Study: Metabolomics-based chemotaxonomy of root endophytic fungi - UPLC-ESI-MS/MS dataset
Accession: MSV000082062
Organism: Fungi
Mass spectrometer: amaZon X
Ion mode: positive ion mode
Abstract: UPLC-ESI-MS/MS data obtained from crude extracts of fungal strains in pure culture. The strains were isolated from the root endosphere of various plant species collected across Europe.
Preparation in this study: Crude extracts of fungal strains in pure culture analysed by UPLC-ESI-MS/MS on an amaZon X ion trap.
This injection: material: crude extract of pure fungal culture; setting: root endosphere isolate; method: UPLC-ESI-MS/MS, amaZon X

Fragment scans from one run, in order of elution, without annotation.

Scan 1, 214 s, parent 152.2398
m/e                  RelativeIntensity
148.022              93
134.990              100

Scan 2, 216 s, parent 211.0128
m/e                  RelativeIntensity
193.962              18
192.064              42
191.066              100
186.928              24
183.132              38
180.935              24
176.962              22
165.073              26
149.026              23
138.139              24
137.043              45
123.059              19
111.116              17
107.053              16

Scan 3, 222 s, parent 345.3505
m/e                  RelativeIntensity
328.126              4
327.093              10
326.141              2
314.098              21
313.084              100
307.136              1
297.693              1
247.021              1
170.113              1
169.039              14

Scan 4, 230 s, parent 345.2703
m/e                  RelativeIntensity
328.078              25
327.109              53
326.166              14
325.140              17
314.058              20
313.073              100
308.126              9
307.147              26
284.070              6
244.137              31
243.111              28
228.107              6
211.129              7
169.084              16

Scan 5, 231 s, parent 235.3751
m/e                  RelativeIntensity
219.060              16
217.070              73
206.942              18
205.098              34
202.998              12
193.039              28
191.071              33
189.055              100
187.110              15
185.114              16
176.958              19
174.099              13
173.077              13
159.078              30

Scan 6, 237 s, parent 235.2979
m/e                  RelativeIntensity
217.075              100
216.116              32
206.990              33
203.071              22
193.060              28
191.028              75
189.958              33
189.072              71
177.077              20
173.090              31
165.095              20
159.128              50
149.038              22
131.162              20

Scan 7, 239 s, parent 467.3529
m/e                  RelativeIntensity
465.304              39
451.119              41
450.165              79
449.122              65
448.246              36
447.922              100
436.534              55
433.071              70
431.147              49
430.048              64
423.168              36
420.022              42
377.184              48
335.054              34

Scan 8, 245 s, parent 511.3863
m/e                  RelativeIntensity
494.058              48
493.162              41
475.118              85
474.144              61
467.281              100
464.023              46
456.288              39
416.061              39
412.288              38
410.800              37
390.269              41
377.018              45
358.088              38
356.921              40

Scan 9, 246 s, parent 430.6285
m/e                  RelativeIntensity
415.205              100
414.891              15
414.179              29
413.080              17
412.439              8
412.267              20
411.109              15
410.820              9
409.102              10
398.314              20
394.885              13
316.056              8
294.928              8
220.069              8

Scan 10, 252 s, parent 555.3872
m/e                  RelativeIntensity
539.193              29
537.166              26
535.935              43
520.054              16
511.194              100
500.059              16
493.326              18
491.199              38
467.044              19
461.116              18
449.176              27
423.199              23
397.433              17
215.071              15

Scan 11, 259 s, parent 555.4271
m/e                  RelativeIntensity
538.208              66
537.092              71
536.117              98
535.578              89
519.000              75
512.185              93
511.137              80
510.057              57
492.272              59
491.263              87
490.985              66
464.963              59
464.046              61
425.047              100

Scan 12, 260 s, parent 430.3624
m/e                  RelativeIntensity
428.270              22
415.192              19
413.283              27
412.490              19
412.259              100
411.090              13
398.291              22
397.430              23
395.035              16
394.226              19
371.091              13
236.037              13
234.107              20
202.073              14

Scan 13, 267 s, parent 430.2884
m/e                  RelativeIntensity
428.264              84
415.197              5
414.234              7
413.314              52
412.484              13
412.271              100
411.213              15
410.231              12
394.322              7
393.198              6
387.322              5
386.227              13
268.157              6
206.165              5

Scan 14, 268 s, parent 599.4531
m/e                  RelativeIntensity
591.834              42
580.163              87
564.024              41
563.111              40
560.051              33
555.185              94
554.070              65
537.074              34
464.093              44
439.168              61
438.143              35
437.130              100
362.063              34
346.033              66

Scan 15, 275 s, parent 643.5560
m/e                  RelativeIntensity
625.195              82
624.198              43
623.865              51
611.786              44
606.922              64
606.181              42
605.990              63
599.282              100
598.092              55
595.844              36
580.457              38
472.201              45
447.230              68
380.212              36

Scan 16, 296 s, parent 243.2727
m/e                  RelativeIntensity
225.800              2
225.085              71
224.179              14
223.145              2
216.232              7
215.964              69
208.022              9
200.010              55
190.115              8
185.053              15
173.959              5
172.032              100
165.147              12
146.096              29

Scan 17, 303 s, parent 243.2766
m/e                  RelativeIntensity
227.053              23
225.061              64
224.043              43
223.107              100
216.070              57
212.020              18
206.098              17
198.938              23
186.870              17
186.057              61
172.060              33
168.089              51
165.134              24
135.048              26

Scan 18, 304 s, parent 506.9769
m/e                  RelativeIntensity
490.190              100
489.269              93
488.218              41
487.193              44
473.159              19
472.142              16
469.093              14
459.076              17
445.123              14
443.121              16
374.055              12
329.159              18
265.012              13
230.068              19

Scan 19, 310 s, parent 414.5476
m/e                  RelativeIntensity
412.303              21
400.174              13
399.236              51
398.292              54
397.350              20
396.263              100
394.298              15
344.230              22
343.297              84
342.212              19
211.081              13
157.122              18
150.089              15
145.146              14

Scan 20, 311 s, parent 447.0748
m/e                  RelativeIntensity
439.194              55
437.247              24
436.683              43
430.234              27
429.252              48
428.265              47
427.232              25
411.175              13
410.169              12
265.061              33
254.077              14
237.143              100
210.178              11
209.150              21

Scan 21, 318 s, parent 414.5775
m/e                  RelativeIntensity
399.264              59
398.181              42
397.233              20
396.286              100
395.233              20
395.021              27
393.109              39
380.233              23
367.223              24
343.233              64
325.176              18
304.086              25
288.053              24
271.063              31

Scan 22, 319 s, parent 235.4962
m/e                  RelativeIntensity
219.061              8
217.104              63
215.129              14
199.091              8
193.075              11
191.147              16
189.148              100
177.139              16
175.026              20
163.078              11
161.063              8
159.091              17
157.107              12
147.113              15

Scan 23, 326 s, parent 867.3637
m/e                  RelativeIntensity
850.483              28
724.421              6
723.363              27
722.364              100
721.402              35
720.718              6
720.382              87
704.365              8
678.585              5
576.273              7
414.310              21
413.232              6
412.258              36
396.265              6

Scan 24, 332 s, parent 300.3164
m/e                  RelativeIntensity
292.022              2
286.709              3
283.067              12
282.091              6
281.024              14
280.109              7
267.011              3
265.067              3
252.042              2
212.176              3
186.970              2
181.035              5
180.104              100
152.098              11

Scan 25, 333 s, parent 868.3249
m/e                  RelativeIntensity
866.451              21
851.432              28
850.616              7
850.453              62
724.411              19
723.391              41
722.422              100
720.357              9
704.348              7
415.312              7
414.297              17
396.309              15
379.347              17
378.306              77

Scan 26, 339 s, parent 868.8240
m/e                  RelativeIntensity
866.453              71
851.467              19
850.480              40
724.449              85
723.398              33
722.437              100
721.468              10
720.456              15
706.470              15
578.371              7
416.377              13
414.347              23
396.297              9
378.313              11

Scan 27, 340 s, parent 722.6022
m/e                  RelativeIntensity
720.379              15
706.417              10
705.410              41
704.396              100
684.961              6
577.328              23
576.321              54
415.279              8
414.297              29
412.352              5
398.306              7
396.274              12
379.289              11
378.320              40

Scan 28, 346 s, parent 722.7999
m/e                  RelativeIntensity
720.302              1
705.279              4
704.407              8
562.361              6
561.342              37
560.634              4
560.339              100
400.369              3
399.322              14
398.331              52
381.331              3
380.312              8
366.356              1
366.167              2

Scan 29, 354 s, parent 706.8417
m/e                  RelativeIntensity
632.212              1
562.320              6
561.537              5
561.303              38
560.345              100
528.455              2
471.335              1
426.240              1
399.459              4
399.279              9
398.369              28
380.303              6
366.300              2
204.115              1

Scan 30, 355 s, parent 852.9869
m/e                  RelativeIntensity
850.478              5
819.616              1
709.335              2
708.442              15
707.756              1
707.386              40
706.462              100
688.425              3
589.238              1
560.293              2
400.397              1
399.278              6
398.283              19
380.250              2
